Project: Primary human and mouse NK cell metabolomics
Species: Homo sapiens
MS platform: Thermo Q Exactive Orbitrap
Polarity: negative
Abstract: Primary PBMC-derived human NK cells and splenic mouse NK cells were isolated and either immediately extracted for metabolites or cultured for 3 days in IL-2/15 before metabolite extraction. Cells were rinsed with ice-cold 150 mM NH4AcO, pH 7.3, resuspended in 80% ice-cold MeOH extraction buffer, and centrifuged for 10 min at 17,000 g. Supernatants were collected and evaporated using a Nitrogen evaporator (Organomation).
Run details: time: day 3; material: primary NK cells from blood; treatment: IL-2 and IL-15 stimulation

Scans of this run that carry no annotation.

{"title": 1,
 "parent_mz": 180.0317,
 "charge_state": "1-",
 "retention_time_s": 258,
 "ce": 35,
 "peaks": {"163.0383": 100, "96.9585": 66, "135.0433": 49, "119.0482": 41, "152.1095": 24, "137.0956": 21, "111.0366": 19, "50.0117": 17}}

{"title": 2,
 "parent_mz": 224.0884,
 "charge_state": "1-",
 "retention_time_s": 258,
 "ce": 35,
 "peaks": {"166.0524": 100, "209.3017": 24, "73.4124": 22, "86.1564": 22, "119.4386": 19, "220.1371": 18, "60.2335": 17, "57.1590": 16, "61.3108": 16, "51.8607": 15}}

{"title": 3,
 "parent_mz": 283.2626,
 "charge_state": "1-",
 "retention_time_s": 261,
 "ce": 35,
 "peaks": {"283.2626": 100, "130.0855": 30, "183.1483": 2, "95.8884": 1, "101.9187": 1, "62.0198": 1}}

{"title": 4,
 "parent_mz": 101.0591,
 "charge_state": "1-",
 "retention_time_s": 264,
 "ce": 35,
 "peaks": {"101.0592": 100, "56.9941": 4, "74.9921": 2, "71.0122": 1, "73.0280": 1, "60.9916": 1, "59.0120": 1}}

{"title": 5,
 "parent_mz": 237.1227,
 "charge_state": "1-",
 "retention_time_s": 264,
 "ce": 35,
 "peaks": {"237.1231": 100, "193.1328": 18, "79.9555": 6, "157.0115": 5, "92.9221": 2, "106.9790": 2, "61.9883": 1, "184.2238": 1, "110.8735": 1, "86.0788": 1}}

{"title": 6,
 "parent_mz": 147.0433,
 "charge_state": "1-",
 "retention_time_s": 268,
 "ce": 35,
 "peaks": {"87.0068": 100, "147.0435": 77, "71.0123": 60}}

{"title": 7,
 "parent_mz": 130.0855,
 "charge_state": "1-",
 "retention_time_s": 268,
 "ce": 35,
 "peaks": {"130.0856": 100, "84.0799": 1}}

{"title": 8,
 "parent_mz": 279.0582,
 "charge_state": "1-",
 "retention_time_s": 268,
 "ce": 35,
 "peaks": {"128.0336": 100}}

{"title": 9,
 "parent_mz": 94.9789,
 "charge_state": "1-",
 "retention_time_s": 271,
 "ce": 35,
 "peaks": {"76.9684": 100, "94.9790": 48}}

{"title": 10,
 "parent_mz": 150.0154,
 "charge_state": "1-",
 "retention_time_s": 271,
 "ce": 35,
 "peaks": {"150.0154": 100, "147.9998": 2, "134.0810": 1}}

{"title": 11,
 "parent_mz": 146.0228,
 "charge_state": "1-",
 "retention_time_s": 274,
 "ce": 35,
 "peaks": {"85.0276": 100, "87.0072": 75, "93.8175": 53, "70.0051": 47, "68.4820": 46, "51.1577": 44}}

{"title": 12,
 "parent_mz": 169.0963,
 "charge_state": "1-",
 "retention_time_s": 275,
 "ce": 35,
 "peaks": {"169.0967": 100, "71.0122": 11, "125.0952": 6}}

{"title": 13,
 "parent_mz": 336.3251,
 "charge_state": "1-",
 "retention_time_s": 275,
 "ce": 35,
 "peaks": {"336.3260": 100, "135.9434": 11, "128.0345": 7, "75.9121": 4, "50.9848": 4, "65.9047": 4}}

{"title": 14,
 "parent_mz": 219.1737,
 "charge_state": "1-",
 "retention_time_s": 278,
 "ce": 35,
 "peaks": {"219.1740": 100, "157.0755": 22, "146.0460": 1, "175.9967": 1, "100.0924": 1, "85.0135": 1, "63.9246": 1, "102.0119": 1}}

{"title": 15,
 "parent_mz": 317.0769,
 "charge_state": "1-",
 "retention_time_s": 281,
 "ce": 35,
 "peaks": {"166.0527": 100, "128.0336": 29, "79.9557": 5, "150.0155": 4}}

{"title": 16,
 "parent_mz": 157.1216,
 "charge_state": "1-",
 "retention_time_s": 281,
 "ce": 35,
 "peaks": {"157.1217": 100, "113.0592": 16, "90.9697": 5, "130.0391": 3, "134.0217": 2, "65.8982": 2, "80.9638": 2, "82.0425": 2, "78.9491": 2}}

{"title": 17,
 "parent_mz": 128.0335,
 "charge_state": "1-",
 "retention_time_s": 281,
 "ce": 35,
 "peaks": {"128.0336": 100, "82.0282": 2}}

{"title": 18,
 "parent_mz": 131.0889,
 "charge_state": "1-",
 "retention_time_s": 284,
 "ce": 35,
 "peaks": {"131.0891": 100, "119.9182": 1}}

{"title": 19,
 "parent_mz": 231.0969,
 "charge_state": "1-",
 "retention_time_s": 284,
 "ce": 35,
 "peaks": {"123.0547": 100}}

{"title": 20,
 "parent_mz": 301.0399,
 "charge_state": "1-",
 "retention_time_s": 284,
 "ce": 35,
 "peaks": {"150.0155": 100, "128.0337": 70, "168.0265": 7, "187.0857": 3}}

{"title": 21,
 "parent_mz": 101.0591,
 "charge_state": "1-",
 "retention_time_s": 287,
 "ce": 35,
 "peaks": {"101.0591": 100, "60.9915": 2, "56.9941": 2, "73.0277": 1}}

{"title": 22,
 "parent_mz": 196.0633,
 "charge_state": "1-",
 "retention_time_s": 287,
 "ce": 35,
 "peaks": {"196.0627": 100, "177.8933": 22, "79.9557": 16, "128.0337": 10, "130.9521": 9, "110.0013": 7}}

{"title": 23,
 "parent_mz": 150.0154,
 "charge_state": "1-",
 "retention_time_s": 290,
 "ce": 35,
 "peaks": {"136.0150": 100, "60.0148": 56, "128.4615": 54, "145.6733": 52, "57.2422": 51, "104.8006": 50, "134.5066": 50, "102.1220": 48, "71.5033": 45}}

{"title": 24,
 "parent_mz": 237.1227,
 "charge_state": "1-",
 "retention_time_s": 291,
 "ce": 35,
 "peaks": {"237.1232": 100, "193.1329": 17, "79.9557": 4, "193.7893": 2, "62.0535": 2, "199.8603": 2, "59.0695": 1}}

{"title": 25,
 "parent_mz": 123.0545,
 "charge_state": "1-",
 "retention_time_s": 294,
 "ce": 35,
 "peaks": {"96.9916": 100, "68.4637": 64, "86.8585": 59, "71.4018": 56, "79.7416": 54}}

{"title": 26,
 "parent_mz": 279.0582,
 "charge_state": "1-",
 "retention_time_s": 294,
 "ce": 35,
 "peaks": {"128.0336": 100}}

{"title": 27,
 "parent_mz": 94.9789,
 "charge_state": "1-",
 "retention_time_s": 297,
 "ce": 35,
 "peaks": {"76.9684": 100, "94.9790": 62, "79.9557": 5}}

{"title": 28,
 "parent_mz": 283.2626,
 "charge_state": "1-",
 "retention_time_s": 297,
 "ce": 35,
 "peaks": {"283.2626": 100, "130.0856": 3, "217.9165": 2, "72.0650": 1, "63.0331": 1}}

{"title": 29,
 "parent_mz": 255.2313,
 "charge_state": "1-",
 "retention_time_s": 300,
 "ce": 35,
 "peaks": {"255.2315": 100, "91.1679": 1, "102.5472": 1, "54.0403": 1}}

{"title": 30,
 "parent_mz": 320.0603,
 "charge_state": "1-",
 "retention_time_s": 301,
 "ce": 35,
 "peaks": {"128.0336": 100, "112.9862": 22, "142.9971": 22, "169.0964": 5, "111.0070": 5, "150.0563": 4, "82.9353": 4, "58.0378": 3, "98.1173": 3}}

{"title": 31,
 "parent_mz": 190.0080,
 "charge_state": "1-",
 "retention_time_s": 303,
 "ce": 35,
 "peaks": {"112.9864": 100, "71.0124": 56, "87.0072": 29, "151.0196": 29, "111.0069": 23, "129.0175": 18, "85.0277": 15, "83.0118": 9, "72.9913": 9, "57.0330": 6}}

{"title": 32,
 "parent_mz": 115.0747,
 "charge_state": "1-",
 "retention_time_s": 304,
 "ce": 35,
 "peaks": {"115.0747": 100, "71.0485": 11, "71.0122": 5, "55.0720": 3}}

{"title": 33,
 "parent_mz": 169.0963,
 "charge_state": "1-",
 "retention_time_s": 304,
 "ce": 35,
 "peaks": {"169.0967": 100, "125.0960": 9, "128.0326": 5}}

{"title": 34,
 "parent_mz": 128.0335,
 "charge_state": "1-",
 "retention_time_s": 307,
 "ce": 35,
 "peaks": {"128.0336": 100, "82.0282": 3}}

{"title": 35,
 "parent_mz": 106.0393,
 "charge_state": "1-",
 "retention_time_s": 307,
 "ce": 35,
 "peaks": {"106.0394": 100, "65.0128": 15, "64.0177": 10, "87.9235": 9, "68.0857": 4, "50.0065": 4, "58.9867": 4}}

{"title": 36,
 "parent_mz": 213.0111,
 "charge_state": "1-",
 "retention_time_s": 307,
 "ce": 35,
 "peaks": {"61.9868": 100, "128.0336": 67}}

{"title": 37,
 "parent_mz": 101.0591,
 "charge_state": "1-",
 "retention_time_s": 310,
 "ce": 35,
 "peaks": {"101.0591": 100, "56.9942": 2, "74.9920": 1, "83.9792": 1, "73.9560": 1, "71.8818": 1}}

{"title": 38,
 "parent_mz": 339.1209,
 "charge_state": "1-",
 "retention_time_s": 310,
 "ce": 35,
 "peaks": {"128.0336": 100, "166.0526": 7, "279.0467": 4, "150.0156": 3}}

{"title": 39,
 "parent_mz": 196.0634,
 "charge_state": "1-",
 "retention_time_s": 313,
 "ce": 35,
 "peaks": {"196.0629": 100, "79.9558": 17, "111.0185": 12, "110.0710": 9, "134.0603": 8, "139.8633": 7, "67.9756": 7, "95.9355": 6}}

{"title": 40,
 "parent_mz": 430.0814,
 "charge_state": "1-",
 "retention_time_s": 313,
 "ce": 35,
 "peaks": {"128.0336": 100, "279.0597": 9}}

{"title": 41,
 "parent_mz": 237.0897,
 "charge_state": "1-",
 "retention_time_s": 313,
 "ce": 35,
 "peaks": {"237.0901": 100, "79.9556": 12, "152.0001": 2, "193.1329": 2, "106.9790": 2, "80.9634": 1, "207.0802": 1, "123.0262": 1, "137.0695": 1, "61.0493": 1}}

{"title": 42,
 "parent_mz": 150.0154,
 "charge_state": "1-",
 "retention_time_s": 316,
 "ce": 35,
 "peaks": {"108.0190": 100, "136.0154": 85, "105.9852": 73, "75.0606": 73, "67.0142": 63, "52.8994": 62}}

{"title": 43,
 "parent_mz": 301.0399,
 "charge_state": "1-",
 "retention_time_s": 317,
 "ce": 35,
 "peaks": {"150.0152": 100, "128.0334": 64, "206.3165": 18, "90.2265": 14, "77.4438": 14, "91.1693": 13, "76.8918": 12}}

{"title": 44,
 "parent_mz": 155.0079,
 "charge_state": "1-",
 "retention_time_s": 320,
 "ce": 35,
 "peaks": {"111.0183": 100}}

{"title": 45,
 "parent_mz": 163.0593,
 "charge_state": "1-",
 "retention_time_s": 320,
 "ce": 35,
 "peaks": {"101.0227": 100, "163.0597": 65, "113.0226": 35, "71.0121": 29, "96.9643": 24, "83.0122": 13, "85.0277": 12, "131.0329": 9, "121.0507": 7, "89.0223": 7}}

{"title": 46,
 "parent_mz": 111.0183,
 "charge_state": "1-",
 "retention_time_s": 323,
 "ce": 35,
 "peaks": {"68.9941": 100, "91.1658": 15, "85.0277": 13, "86.7995": 9, "58.1951": 9}}

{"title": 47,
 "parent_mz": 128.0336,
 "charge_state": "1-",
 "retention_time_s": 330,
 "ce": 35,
 "peaks": {"128.0337": 100, "82.0282": 3, "84.0441": 1}}

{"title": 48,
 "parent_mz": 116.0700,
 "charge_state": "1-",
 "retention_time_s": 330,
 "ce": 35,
 "peaks": {"116.0700": 100}}

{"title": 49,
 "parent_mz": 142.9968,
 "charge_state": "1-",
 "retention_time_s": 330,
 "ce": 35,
 "peaks": {"101.0590": 100, "118.0397": 70, "83.0485": 61, "115.0019": 60, "139.0776": 54, "87.0070": 38}}

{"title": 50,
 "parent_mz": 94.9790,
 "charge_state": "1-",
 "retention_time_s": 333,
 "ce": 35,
 "peaks": {"76.9684": 100, "94.9790": 49}}

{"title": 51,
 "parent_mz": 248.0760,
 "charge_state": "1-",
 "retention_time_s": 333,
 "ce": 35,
 "peaks": {"86.0231": 100, "98.0232": 63, "126.0545": 59, "71.0122": 46, "100.0388": 44, "98.0596": 37, "58.0283": 33, "84.0438": 28, "166.0525": 25, "85.0278": 25}}

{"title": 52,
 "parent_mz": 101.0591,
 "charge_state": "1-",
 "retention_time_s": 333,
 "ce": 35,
 "peaks": {"101.0591": 100, "74.9921": 4, "56.9942": 2, "60.9915": 2}}

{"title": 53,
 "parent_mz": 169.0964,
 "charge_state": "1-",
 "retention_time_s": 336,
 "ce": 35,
 "peaks": {"169.0966": 100, "125.0956": 5, "71.0119": 4, "81.9518": 3, "128.8444": 3, "63.0553": 2}}

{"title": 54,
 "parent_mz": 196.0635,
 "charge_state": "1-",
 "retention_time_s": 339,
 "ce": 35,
 "peaks": {"196.0629": 100, "79.9556": 16, "177.8938": 13, "152.0705": 6, "152.0367": 6, "108.0197": 5, "72.9171": 4, "53.9751": 4}}

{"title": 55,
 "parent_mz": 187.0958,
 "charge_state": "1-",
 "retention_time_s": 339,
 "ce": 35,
 "peaks": {"125.0955": 100, "187.0958": 36, "97.0642": 6}}

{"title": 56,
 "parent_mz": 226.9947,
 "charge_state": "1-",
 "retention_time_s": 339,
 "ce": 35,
 "peaks": {"112.9864": 100, "111.0072": 34, "139.1113": 25, "129.0177": 16, "173.0078": 16, "169.0972": 15, "71.0120": 12, "99.0072": 10, "85.0276": 8, "73.0276": 7}}

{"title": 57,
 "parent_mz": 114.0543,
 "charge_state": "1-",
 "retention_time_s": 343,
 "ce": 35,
 "peaks": {"114.0544": 100, "66.0334": 2, "86.0228": 1}}

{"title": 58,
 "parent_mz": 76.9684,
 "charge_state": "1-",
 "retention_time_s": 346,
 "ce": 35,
 "peaks": {"76.9684": 100, "59.9657": 1}}

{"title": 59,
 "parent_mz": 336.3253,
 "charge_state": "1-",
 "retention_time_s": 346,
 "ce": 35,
 "peaks": {"336.3257": 100, "331.0731": 6, "156.2228": 5, "74.4347": 5, "55.1043": 5, "57.8191": 5, "91.4175": 5, "93.2416": 5}}

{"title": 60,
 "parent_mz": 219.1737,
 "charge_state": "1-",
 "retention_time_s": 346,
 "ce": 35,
 "peaks": {"219.1740": 100, "157.0757": 2, "185.1938": 1, "90.9065": 1}}
